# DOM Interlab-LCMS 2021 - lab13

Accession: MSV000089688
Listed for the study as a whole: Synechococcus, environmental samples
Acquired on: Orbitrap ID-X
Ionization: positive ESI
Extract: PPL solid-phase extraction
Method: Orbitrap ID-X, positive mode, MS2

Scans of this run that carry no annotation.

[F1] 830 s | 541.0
87.1   3; 89.1   71; 90.2   3; 130.2   8; 133.2   73; 134.2   5; 173.5   2; 177.3   19; 178.3   2; 195.3   2; 221.4   3; 239.4   5; 283.5   5; 327.5   100; 328.5   21; 523.9   5; 524.9   4; 541.0   16

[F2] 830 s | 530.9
95.2   37; 109.2   51; 117.0   11; 123.2   27; 155.3   35; 169.3   32; 173.3   25; 173.5   87; 187.3   28; 235.2   10; 251.4   26; 277.5   69; 279.5   74; 280.5   31; 283.5   48; 309.5   59; 311.6   100; 312.6   27; 327.8   10; 415.5   10; 493.0   11

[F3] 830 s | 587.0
81.1   12; 89.1   13; 115.2   2; 123.2   9; 133.2   13; 137.2   8; 151.3   7; 155.2   100; 156.2   9; 203.3   10; 211.3   81; 212.3   11; 229.4   11; 277.5   24; 291.5   17; 309.5   40; 310.6   11; 323.6   25; 351.6   8; 437.7   7; 438.7   3; 587.1   4

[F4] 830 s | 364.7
71.2   3; 85.2   2; 89.1   62; 90.2   3; 107.2   4; 130.2   8; 133.2   11; 151.2   100; 152.3   6; 173.5   6; 332.6   4

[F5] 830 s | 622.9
79.6   3; 93.2   3; 95.2   5; 98.7   3; 107.2   4; 109.2   4; 109.3   3; 121.1   3; 162.0   3; 169.2   3; 173.5   20; 173.6   6; 181.3   3; 187.1   3; 187.3   3; 273.4   3; 300.2   3; 309.6   4; 476.7   6; 477.7   4; 548.8   8; 551.8   4; 563.8   100; 564.9   45; 622.9   71; 623.1   4

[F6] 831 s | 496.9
87.1   2; 89.1   71; 90.2   3; 130.2   9; 133.2   61; 134.2   4; 151.2   1; 173.5   2; 177.3   17; 178.3   2; 195.3   4; 221.4   1; 239.4   4; 283.5   100; 284.5   15; 479.9   6; 480.9   3; 496.9   7

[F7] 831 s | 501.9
71.2   1; 83.2   1; 95.2   1; 109.2   1; 151.3   1; 165.3   1; 173.5   4; 195.2   1; 198.3   2; 249.4   1; 277.5   6; 291.5   1; 309.5   7; 453.8   1; 458.8   1; 501.8   1; 501.9   100

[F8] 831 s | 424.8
82.0   1; 85.2   2; 87.1   2; 89.1   68; 90.2   2; 130.2   1; 130.2   2; 133.2   52; 134.2   3; 146.8   1; 146.9   1; 146.9   1; 151.2   6; 173.5   2; 177.3   8; 195.3   11; 239.4   100; 240.4   9; 343.5   52; 384.5   2; 407.7   11; 408.7   2; 424.6   5; 424.7   9

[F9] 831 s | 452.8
89.1   46; 90.2   1; 130.2   6; 133.2   38; 134.2   2; 151.2   4; 177.3   7; 184.3   5; 195.3   3; 239.4   100; 240.4   9; 322.6   2; 392.7   5; 393.7   2; 434.8   2; 435.8   5; 452.8   4; 452.8   1

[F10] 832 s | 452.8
89.1   54; 90.2   2; 130.2   6; 133.2   49; 134.2   2; 151.2   5; 173.5   1; 177.3   9; 184.3   4; 195.3   5; 239.4   100; 240.4   8; 322.6   2; 392.7   5; 393.7   1; 434.8   2; 435.8   5; 452.8   3; 452.8   1

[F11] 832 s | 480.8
81.2   7; 87.1   23; 89.1   23; 109.2   10; 133.2   21; 135.3   6; 156.3   9; 166.3   9; 173.5   27; 177.3   7; 195.3   11; 195.3   7; 226.4   51; 239.4   41; 269.5   22; 283.5   8; 333.3   3; 364.7   16; 420.8   6; 434.8   100; 435.8   45; 449.7   3; 449.8   3; 462.8   25; 463.8   12; 480.8   10; 480.8   29; 480.9   23

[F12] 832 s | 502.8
81.2   6; 95.2   10; 107.2   4; 109.2   8; 113.2   5; 119.2   5; 135.3   5; 143.2   4; 146.8   3; 146.9   4; 146.9   4; 146.9   3; 151.3   5; 165.3   4; 173.5   5; 203.3   5; 277.5   22; 308.6   5; 309.5   19; 310.6   5; 360.0   3; 392.2   3; 435.8   4; 453.8   4; 453.8   7; 458.8   4; 502.8   52; 502.9   100

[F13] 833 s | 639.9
107.2   2; 173.5   11; 187.3   2; 283.5   4; 465.7   8; 466.7   4; 479.7   2; 480.7   9; 481.7   2; 492.7   3; 495.7   2; 503.7   10; 504.7   10; 521.8   6; 522.8   3; 537.8   2; 547.8   2; 548.8   2; 565.8   78; 566.8   29; 579.8   3; 580.8   31; 581.8   12; 598.7   2; 607.9   14; 608.9   6; 639.9   100; 640.0   2

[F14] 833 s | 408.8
71.2   2; 85.2   1; 89.1   42; 90.2   2; 107.2   4; 130.2   5; 133.2   27; 134.2   1; 151.2   5; 173.5   1; 177.3   5; 195.3   100; 196.3   7; 391.7   4; 392.7   1

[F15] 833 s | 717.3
85.2   5; 87.1   6; 89.1   100; 95.2   4; 98.1   3; 101.2   4; 117.2   5; 130.2   5; 133.2   69; 147.4   3; 162.6   3; 173.5   6; 173.5   30; 177.3   23; 221.4   5; 265.4   4; 285.6   5; 346.0   3; 503.8   40; 504.8   11; 509.0   5; 565.0   3; 700.2   12; 701.2   8; 701.6   4; 717.3   50

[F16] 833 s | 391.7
71.2   7; 85.2   5; 87.1   3; 89.1   87; 90.2   3; 107.2   8; 130.2   6; 133.2   49; 134.2   3; 146.8   1; 146.9   1; 149.2   3; 151.2   10; 173.5   2; 177.3   9; 195.3   100; 196.3   6; 213.4   2; 359.6   2; 373.7   1; 391.7   2; 391.7   2; 391.8   1

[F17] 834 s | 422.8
69.1   6; 73.1   6; 83.2   5; 84.1   7; 85.2   7; 87.1   11; 89.1   39; 95.2   6; 105.9   3; 109.2   5; 133.2   24; 144.2   27; 168.0   3; 173.5   18; 177.3   5; 191.2   4; 195.3   100; 196.3   7; 211.4   6; 223.3   7; 391.7   5; 407.9   4; 422.7   6; 422.7   10; 422.8   11

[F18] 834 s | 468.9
71.2   2; 87.1   2; 89.1   60; 90.2   3; 95.2   2; 109.2   2; 130.2   8; 133.2   49; 134.2   3; 173.5   6; 173.5   4; 177.3   15; 195.3   4; 239.4   9; 283.5   100; 284.5   13; 387.7   2; 387.7   1; 388.7   1; 401.7   2; 419.7   6; 420.7   2; 433.8   1; 451.8   5; 452.8   2; 468.9   5; 468.9   1

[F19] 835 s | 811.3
95.2   9; 109.2   5; 129.1   6; 129.3   5; 134.3   5; 136.4   6; 136.7   5; 146.8   7; 146.8   9; 146.9   9; 146.9   8; 163.9   6; 173.5   11; 210.0   7; 254.0   7; 267.3   8; 311.6   32; 312.6   24; 313.6   100; 314.6   39; 315.6   9; 539.8   18; 540.8   12; 549.6   8; 550.0   27; 551.0   55; 552.0   50; 679.9   8

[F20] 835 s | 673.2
85.2   9; 87.1   8; 89.1   100; 90.2   5; 97.2   3; 117.2   8; 130.2   10; 131.2   4; 133.2   87; 134.2   4; 173.5   15; 177.3   31; 221.4   5; 268.1   2; 283.5   4; 285.6   7; 291.9   2; 329.6   6; 357.7   2; 415.7   2; 459.7   41; 460.7   14; 462.0   2; 607.4   2; 656.1   24; 657.2   14; 673.1   3; 673.2   58

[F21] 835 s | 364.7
69.1   4; 71.2   27; 85.2   18; 87.2   2; 89.1   62; 90.2   3; 97.2   3; 99.2   2; 103.2   7; 107.2   3; 130.2   8; 133.2   11; 151.2   100; 152.3   6; 173.5   3; 271.5   6; 347.7   6; 348.7   2

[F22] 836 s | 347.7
69.1   12; 71.2   100; 72.2   6; 85.2   65; 86.2   4; 87.2   11; 89.1   44; 97.2   6; 99.2   5; 102.1   2; 103.2   17; 111.2   5; 113.2   4; 120.1   2; 130.2   4; 133.2   7; 151.2   36; 161.0   2; 173.5   9; 199.0   2; 211.2   2; 242.2   2; 304.0   2; 326.0   2; 342.8   2

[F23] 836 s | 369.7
75.9   1; 89.0   1; 146.8   1; 146.8   1; 173.5   1; 243.2   1; 324.6   3; 369.7   100; 369.7   1; 369.8   3; 369.8   22

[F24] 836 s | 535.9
72.9   4; 81.2   5; 89.1   5; 95.2   8; 97.2   6; 98.2   4; 109.2   6; 111.2   6; 119.2   5; 120.3   4; 123.2   6; 123.2   7; 125.8   4; 133.2   6; 149.2   4; 162.9   4; 173.5   23; 228.8   4; 307.5   4; 333.6   8; 487.8   10; 535.9   100; 535.9   15

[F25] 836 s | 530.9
95.2   23; 125.2   16; 135.3   14; 173.5   25; 203.3   35; 263.5   29; 277.5   100; 278.5   21; 279.5   19; 291.5   20; 295.5   43; 296.5   14; 309.5   67; 310.6   21; 311.6   28; 323.6   21; 530.9   7; 530.9   7

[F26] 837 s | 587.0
81.1   17; 89.1   31; 123.2   12; 133.2   30; 137.2   16; 155.2   100; 173.5   34; 203.3   15; 211.3   100; 212.3   14; 229.4   16; 277.5   53; 291.5   24; 309.5   65; 310.6   14; 323.6   29; 371.6   17; 373.6   15; 587.0   9; 587.1   5

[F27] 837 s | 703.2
84.1   5; 87.0   6; 87.1   11; 88.5   5; 89.1   100; 90.2   7; 106.5   5; 120.2   6; 130.2   9; 131.7   6; 133.2   95; 134.2   8; 141.9   6; 146.8   7; 146.9   10; 146.9   6; 157.3   6; 171.8   6; 173.5   12; 177.3   33; 262.9   6; 304.7   6; 325.9   6; 388.3   5; 503.8   71; 504.8   22; 685.9   6; 703.2   47

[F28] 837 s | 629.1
85.2   8; 87.1   1; 87.1   7; 89.1   100; 117.2   5; 120.1   1; 130.2   11; 131.2   4; 133.2   87; 134.2   4; 173.5   9; 175.3   3; 177.3   28; 221.4   6; 285.6   6; 327.5   3; 329.6   4; 371.6   4; 415.7   57; 416.7   12; 550.6   1; 588.1   2; 589.1   1; 612.1   29; 613.1   10; 624.0   1; 629.0   3; 629.1   52

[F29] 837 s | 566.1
81.2   2; 94.4   2; 109.2   4; 109.7   2; 173.5   17; 247.1   2; 281.6   34; 282.6   100; 283.6   18; 290.9   2; 299.6   36; 300.6   7; 307.5   2; 309.5   2; 309.6   38; 310.6   96; 311.6   21; 320.1   3; 327.7   37; 328.7   10; 425.3   2; 451.0   2; 531.7   2; 549.9   2; 565.9   7; 566.0   4; 566.1   74; 566.2   2

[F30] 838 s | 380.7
69.1   4; 71.2   4; 78.1   2; 83.2   3; 89.1   56; 95.2   3; 95.9   2; 107.2   5; 109.2   3; 130.2   4; 133.2   34; 134.2   3; 139.1   2; 146.8   3; 146.8   4; 151.2   8; 173.5   3; 177.3   7; 193.9   2; 195.3   100; 196.3   8; 349.6   5; 363.7   12

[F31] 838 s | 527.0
89.1   100; 90.2   17; 109.2   14; 130.2   10; 133.2   96; 134.2   20; 173.5   38; 177.3   23; 211.3   13; 239.4   10; 275.9   5; 279.5   11; 307.5   9; 311.6   12; 327.5   82; 328.5   71; 329.5   17; 401.7   6; 419.8   7; 447.8   8; 461.8   5; 479.8   5; 510.9   7

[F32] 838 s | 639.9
89.1   7; 103.2   5; 119.4   5; 133.1   5; 135.0   5; 138.3   6; 159.3   6; 170.0   6; 173.5   18; 173.5   28; 188.9   5; 215.4   6; 283.5   71; 306.9   6; 310.6   6; 311.4   22; 388.0   5; 465.7   11; 504.7   12; 511.9   6; 521.8   7; 565.8   56; 566.8   26; 580.8   16; 581.8   13; 639.9   100; 640.1   9

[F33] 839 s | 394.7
78.9   5; 81.2   7; 83.2   7; 89.1   12; 99.2   6; 99.9   5; 107.2   8; 109.2   10; 121.2   11; 133.2   9; 135.3   7; 149.2   37; 149.3   7; 163.3   6; 165.2   5; 173.5   56; 295.7   5; 317.0   5; 319.6   19; 329.4   6; 329.6   8; 347.6   100; 348.6   23; 379.7   8

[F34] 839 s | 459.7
69.1   11; 81.2   8; 97.3   8; 98.9   5; 109.2   21; 131.2   8; 132.2   7; 173.5   27; 173.5   8; 203.3   11; 205.1   7; 260.1   7; 291.4   25; 319.6   15; 347.5   47; 347.6   9; 351.6   9; 360.7   7; 383.7   8; 403.6   100; 404.6   13; 410.7   9; 419.7   12; 427.7   7; 429.7   10; 441.2   6; 459.7   28; 459.8   21

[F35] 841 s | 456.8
67.1   10; 81.2   13; 89.1   11; 95.2   18; 109.2   100; 111.2   10; 121.2   10; 127.2   70; 135.3   18; 155.3   42; 173.3   61; 173.5   35; 217.4   36; 235.4   41; 236.4   10; 267.5   14; 321.8   6; 369.7   4; 375.7   8; 388.4   5; 407.7   8; 407.8   6; 456.7   6; 456.8   5

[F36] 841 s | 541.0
71.2   10; 85.2   8; 89.1   100; 90.2   4; 130.2   11; 133.2   88; 134.2   6; 173.5   6; 177.3   28; 221.4   4; 239.4   5; 283.5   5; 285.6   5; 327.5   89; 328.5   19; 329.6   3; 479.9   1; 491.8   1; 523.9   34; 524.9   19; 540.9   1; 540.9   2; 541.0   24

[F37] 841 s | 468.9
71.2   8; 87.1   10; 89.1   100; 90.2   16; 95.2   8; 117.1   5; 123.2   11; 133.2   56; 134.2   5; 134.2   21; 151.3   11; 173.5   27; 177.3   18; 191.3   10; 222.3   5; 239.4   10; 283.5   60; 284.5   59; 285.5   11; 362.2   4; 393.7   6; 403.7   5; 413.8   4; 421.7   8; 452.8   13; 453.8   15

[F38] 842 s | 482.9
87.1   1; 89.1   59; 90.2   3; 130.2   7; 133.2   47; 134.2   3; 151.2   1; 173.5   5; 177.3   14; 178.3   1; 183.4   1; 195.3   5; 221.4   1; 239.4   4; 283.5   100; 284.5   15; 429.8   2; 447.8   2; 465.8   5; 466.8   2; 482.9   6

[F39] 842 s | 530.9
71.2   14; 81.2   15; 95.2   27; 135.3   18; 147.3   14; 151.3   15; 173.5   38; 203.3   20; 263.5   16; 277.5   100; 278.5   23; 291.5   29; 295.5   20; 309.5   94; 310.6   22; 323.6   32; 530.9   10

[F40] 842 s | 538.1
173.5   1; 281.6   35; 282.6   100; 283.6   22; 299.6   35; 300.6   7; 520.0   1; 521.0   1; 537.9   5; 538.1   34

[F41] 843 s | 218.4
57.1   6; 61.7   2; 70.1   6; 71.2   3; 79.0   1; 81.0   1; 88.2   13; 102.2   3; 106.2   8; 109.8   2; 137.4   2; 164.7   2; 173.5   5; 175.5   2; 200.4   6; 218.3   3; 218.4   8; 218.4   31; 218.4   100

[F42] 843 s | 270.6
57.1   5; 58.1   31; 62.1   6; 65.5   5; 94.4   5; 131.2   4; 146.8   7; 146.9   7; 146.9   4; 158.3   9; 173.5   9; 176.2   4; 230.5   100; 254.5   6

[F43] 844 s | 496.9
71.2   7; 85.2   7; 89.1   85; 90.2   3; 97.2   2; 130.2   10; 133.2   63; 134.2   4; 173.5   3; 177.3   21; 195.3   6; 239.4   5; 283.5   100; 284.5   16; 285.6   3; 329.6   2; 479.8   1; 479.9   32; 480.9   13; 496.9   11; 497.1   1

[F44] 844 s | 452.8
71.2   13; 73.1   3; 83.2   3; 85.2   10; 89.1   87; 90.2   3; 97.2   3; 130.2   10; 133.2   65; 134.2   4; 151.2   6; 177.3   14; 195.3   6; 239.4   100; 240.4   10; 285.6   5; 391.7   2; 435.8   75; 436.8   19; 452.8   3

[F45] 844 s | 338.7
69.1   33; 71.2   16; 81.2   19; 83.2   29; 85.2   13; 92.1   2; 95.2   19; 97.2   28; 109.2   14; 111.2   14; 111.2   16; 114.2   14; 121.2   13; 135.3   14; 173.5   12; 288.3   2; 303.6   22; 321.6   33; 338.7   100

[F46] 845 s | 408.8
71.2   20; 73.1   2; 85.2   12; 89.1   88; 90.2   3; 97.2   2; 107.2   6; 130.2   10; 133.2   47; 134.2   2; 151.2   8; 173.5   3; 177.3   12; 195.3   100; 196.3   7; 285.6   4; 347.7   1; 391.7   92; 392.7   21

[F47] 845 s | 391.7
69.1   3; 71.2   25; 83.2   3; 85.2   15; 87.1   4; 89.1   100; 90.2   4; 107.2   5; 111.2   2; 130.2   4; 133.2   44; 148.8   1; 149.2   3; 151.2   10; 173.5   3; 177.3   9; 195.3   51; 196.3   4; 250.3   1; 391.7   18

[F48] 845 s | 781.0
91.1   11; 114.2   25; 167.2   14; 173.5   34; 190.3   11; 223.3   27; 225.3   15; 239.3   11; 285.3   36; 299.4   45; 326.4   10; 345.3   13; 355.4   57; 356.4   16; 357.4   44; 358.4   11; 359.4   100; 360.4   31; 368.4   15; 371.5   29; 415.4   41; 416.4   24; 419.4   35; 420.4   14; 431.5   15; 475.5   10; 489.5   27; 490.5   14

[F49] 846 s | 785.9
86.5   4; 86.5   3; 87.4   4; 89.3   4; 90.3   4; 92.5   3; 97.5   4; 103.2   4; 104.7   6; 113.1   4; 114.5   4; 121.5   5; 125.1   5; 129.4   5; 146.9   11; 146.9   7; 173.5   15; 229.0   7; 234.4   7; 313.6   10; 350.2   8; 504.7   9; 525.0   9; 577.0   9; 704.3   7; 755.1   8; 785.9   100; 786.3   8

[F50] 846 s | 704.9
91.1   6; 114.2   16; 167.2   5; 173.5   6; 190.3   4; 223.3   30; 225.3   13; 264.4   3; 285.3   21; 286.3   5; 297.4   5; 299.4   38; 300.4   8; 322.4   5; 326.4   3; 355.4   3; 355.4   100; 356.4   29; 359.4   27; 360.4   8; 371.5   17; 372.5   7; 373.5   9; 382.4   4; 429.5   31; 430.5   14; 445.6   4; 664.1   3

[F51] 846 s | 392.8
71.2   4; 85.2   3; 87.1   7; 89.1   16; 90.2   4; 107.2   2; 130.9   2; 133.2   8; 143.1   21; 151.2   3; 173.5   3; 173.5   4; 180.9   2; 195.3   13; 196.3   3; 305.5   3; 311.4   100; 347.7   3; 348.7   2; 352.5   4; 361.6   6; 373.9   2; 392.7   2; 392.7   3; 392.7   4
